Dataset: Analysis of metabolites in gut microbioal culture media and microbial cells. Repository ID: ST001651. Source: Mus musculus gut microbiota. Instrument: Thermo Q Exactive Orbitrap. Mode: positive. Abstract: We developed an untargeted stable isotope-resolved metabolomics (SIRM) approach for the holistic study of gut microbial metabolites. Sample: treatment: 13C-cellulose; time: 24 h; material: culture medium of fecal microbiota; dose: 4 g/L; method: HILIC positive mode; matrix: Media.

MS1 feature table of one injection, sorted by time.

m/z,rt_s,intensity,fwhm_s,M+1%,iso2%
135.1014,951,7.9e5,16,-,-
118.1227,952,5.2e5,75,-,-
146.1650,954,4.8e6,50,-,-
158.1174,954,2.4e6,19,10,-
157.1334,954,1.6e6,20,9,-
454.2318,954,6.5e5,27,-,-
226.1181,954,5.4e5,26,-,-
111.0919,954,4.4e5,21,-,-
244.1418,955,4.8e5,27,-,-
485.2818,957,1.2e6,20,22,-
427.2211,957,8.6e5,20,21,-
135.1014,957,8.3e5,7,-,-
130.0498,957,7.6e5,22,-,-
238.1157,960,1.0e6,37,11,-
100.0760,963,3.4e6,17,-,-
102.1280,963,2.2e6,13,-,-
113.1075,963,1.3e6,20,-,-
139.1228,963,1.2e6,143,-,-
114.0915,963,8.0e5,96,-,-
88.0762,963,7.1e5,53,-,-
333.1648,963,6.3e5,22,16,-
111.0919,963,5.9e5,30,-,-
138.0912,964,2.2e6,39,-,-
70.0659,964,4.4e5,17,-,-
199.1075,965,2.7e6,29,-,-
76.0948,965,1.1e6,16,-,-
147.1126,971,1.1e6,10,-,-
76.0948,973,1.0e6,19,-,-
100.0760,974,3.2e6,10,-,-
229.1179,974,8.2e5,47,13,-
76.0763,974,5.0e5,13,-,-
112.0871,975,1.4e6,46,-,-
259.1284,975,7.2e5,30,13,-
84.0813,977,3.1e6,6,-,-
125.0710,978,2.2e6,17,-,-
195.0875,978,8.0e5,24,-,-
99.0920,978,7.2e5,26,-,-
151.1818,978,5.5e5,295,-,-
288.1424,981,1.4e6,24,11,-
249.1341,981,1.0e6,21,15,-
477.2478,981,5.8e5,19,20,-
73.0848,981,5.5e5,10,-,-
110.0716,981,4.6e5,23,-,-
146.1650,983,4.7e6,6,-,-
128.0706,983,4.5e6,20,-,-
138.0912,983,2.0e6,21,-,-
169.0942,983,1.4e6,23,9,-
134.0858,983,1.3e6,24,-,-
531.3139,983,1.1e6,16,28,-
102.0917,983,9.4e5,23,5,-
129.1022,983,5.5e5,21,-,-
358.1997,983,4.9e5,17,19,-
148.1159,984,1.1e6,17,15,-
267.1577,984,7.6e5,21,-,-
99.0920,984,7.5e5,13,8,-
85.0766,985,1.0e6,20,-,-
76.0763,985,6.7e5,14,-,-
129.1386,985,5.4e5,120,-,-
113.1075,987,9.7e5,13,-,-
88.0762,987,5.0e5,19,-,-
146.1650,991,4.8e6,99,-,-
229.1483,991,1.8e6,40,-,-
102.1280,991,1.7e6,24,-,-
102.1280,997,1.8e6,10,-,-
85.0765,997,1.1e6,22,-,-
113.1075,997,1.0e6,11,-,-
88.0762,997,5.7e5,10,-,-
118.1227,997,5.0e5,60,8,-
76.0948,998,1.2e6,22,-,-
100.0760,1000,3.3e6,34,-,-
132.1019,1000,2.8e6,73,-,-
86.0969,1000,8.1e5,43,-,-
289.1387,1001,7.0e5,24,14,-
135.1014,1003,8.5e5,34,-,-
102.1280,1011,1.6e6,16,-,-
113.1075,1011,9.3e5,10,-,-
255.0970,1014,5.0e6,42,15,11
138.0912,1014,2.0e6,20,-,-
115.0867,1014,8.1e5,16,9,-
76.0948,1017,1.1e6,14,-,-
260.1137,1017,7.5e5,42,16,18
70.0659,1017,6.0e5,13,-,-
100.0760,1018,3.3e6,7,-,-
135.1015,1018,8.7e5,10,-,-
265.1305,1018,4.8e5,39,-,-
130.0974,1021,1.7e6,9,-,-
88.0762,1021,4.5e5,26,-,-
319.1492,1023,1.8e6,27,14,-
102.1280,1023,1.8e6,9,-,-
112.0871,1023,9.0e5,56,7,-
70.0659,1023,7.0e5,10,-,-
130.0975,1027,1.6e6,16,7,-
127.0978,1027,8.6e5,22,-,-
102.1280,1030,1.6e6,6,-,-
100.0760,1036,3.1e6,22,-,-
138.0912,1036,2.0e6,23,-,-
76.0948,1036,1.0e6,26,-,-
130.0498,1036,7.0e5,10,-,-
113.1075,1037,1.1e6,17,-,-
122.0965,1037,8.5e5,20,-,-
70.0659,1037,5.8e5,17,-,-
135.1014,1040,7.8e5,6,-,-
86.0969,1043,6.9e5,9,-,-
100.0760,1046,2.8e6,6,-,-
102.1280,1047,1.7e6,10,-,-
86.0969,1047,7.8e5,10,-,-
75.1007,1049,1.2e6,7,-,-
113.1075,1053,1.2e6,19,-,-
139.1228,1053,1.0e6,33,-,-
70.0659,1053,4.9e5,10,-,-
100.0760,1054,3.0e6,17,-,-
138.0912,1054,2.0e6,20,-,-
189.1343,1054,1.4e6,17,6,-
122.0965,1054,9.2e5,83,-,-
130.0498,1054,7.5e5,22,-,-
73.0848,1054,6.6e5,125,-,-
135.1015,1056,8.9e5,20,-,-
147.5871,1066,2.4e6,29,-,-
294.1665,1066,1.0e6,30,12,-
113.1075,1067,1.4e6,14,-,-
88.0762,1067,7.0e5,45,-,-
93.1212,1067,6.5e5,24,-,-
70.0659,1067,4.5e5,14,-,-
143.1541,1067,4.5e5,240,-,-
102.1280,1069,2.1e6,12,-,-
135.1015,1069,8.9e5,12,-,-
130.0498,1069,7.2e5,16,-,-
200.1139,1073,5.3e5,46,-,-
100.0760,1080,3.3e6,22,-,-
86.0969,1080,8.5e5,53,-,-
76.0948,1082,1.0e6,89,-,-
93.1212,1082,6.7e5,24,-,-
70.0659,1082,4.3e5,16,-,-
135.1015,1086,9.3e5,26,-,-
130.0498,1086,7.3e5,14,-,-
272.1540,1087,1.1e6,42,-,-
88.0762,1087,4.5e5,11,-,-
113.1075,1095,1.1e6,24,-,-
130.0498,1097,6.5e5,6,-,-
226.1294,1097,6.4e5,52,-,-
118.1227,1097,5.3e5,68,-,-
88.0762,1102,4.5e5,6,-,-
138.0912,1103,2.3e6,136,1,-
139.1228,1103,1.1e6,7,-,-
102.1280,1105,1.9e6,32,-,-
135.1015,1105,7.9e5,7,-,-
118.1227,1105,5.7e5,25,-,-
113.1075,1109,1.2e6,17,-,-
70.0659,1109,4.4e5,20,-,-
88.0762,1110,4.7e5,14,-,-
146.1650,1112,4.4e6,155,-,-
102.1280,1112,2.2e6,7,-,-
139.1228,1112,1.2e6,34,-,-
93.1212,1112,6.4e5,54,-,-
135.1015,1115,8.3e5,9,-,-
130.0498,1115,7.4e5,21,-,-
102.1280,1120,1.9e6,20,-,-
113.1075,1120,1.2e6,13,-,-
145.1082,1122,4.6e5,10,-,-
135.1015,1124,9.0e5,14,-,-
130.0499,1126,7.3e5,5,-,-
130.0499,1133,8.1e5,26,-,-
113.1075,1136,1.3e6,17,-,-
118.1228,1139,5.3e5,17,-,-
86.0969,1140,8.4e5,56,-,-
135.1015,1142,8.4e5,19,-,-
89.1078,1149,5.0e6,7,-,-
139.1228,1149,1.1e6,16,-,-
88.0762,1149,5.3e5,40,-,-
102.1280,1150,2.0e6,13,-,-
294.1666,1150,1.2e6,38,12,-
100.0760,1156,3.5e6,83,-,-
147.5871,1156,2.0e6,43,-,-
135.1015,1156,8.5e5,9,-,-
102.1280,1157,2.2e6,10,-,-
139.1229,1160,1.1e6,6,-,-
145.1082,1162,3.0e6,40,-,-
157.1082,1162,4.5e5,36,-,-
139.1228,1163,1.1e6,10,-,-
89.1078,1167,4.9e6,17,-,-
86.0969,1167,7.7e5,18,-,-
88.0762,1167,4.7e5,24,-,-
135.1015,1169,8.7e5,14,-,-
76.0948,1170,7.8e5,8,-,-
89.1079,1173,4.2e6,10,-,-
102.1280,1173,1.9e6,8,-,-
139.1228,1173,1.1e6,4,-,-
100.0760,1184,3.4e6,42,-,-
130.0498,1187,8.1e5,16,-,-
86.0969,1187,7.9e5,17,-,-
89.1078,1190,5.0e6,11,-,-
102.1280,1190,2.4e6,13,-,-
76.0948,1190,7.9e5,28,-,-
93.1212,1190,5.1e5,53,-,-
139.1228,1191,1.4e6,27,-,-
135.1015,1198,8.6e5,28,-,-
130.0499,1198,8.2e5,19,-,-
113.1075,1199,1.7e6,33,-,-
102.1280,1204,2.3e6,22,-,-
113.1075,1204,1.4e6,19,-,-
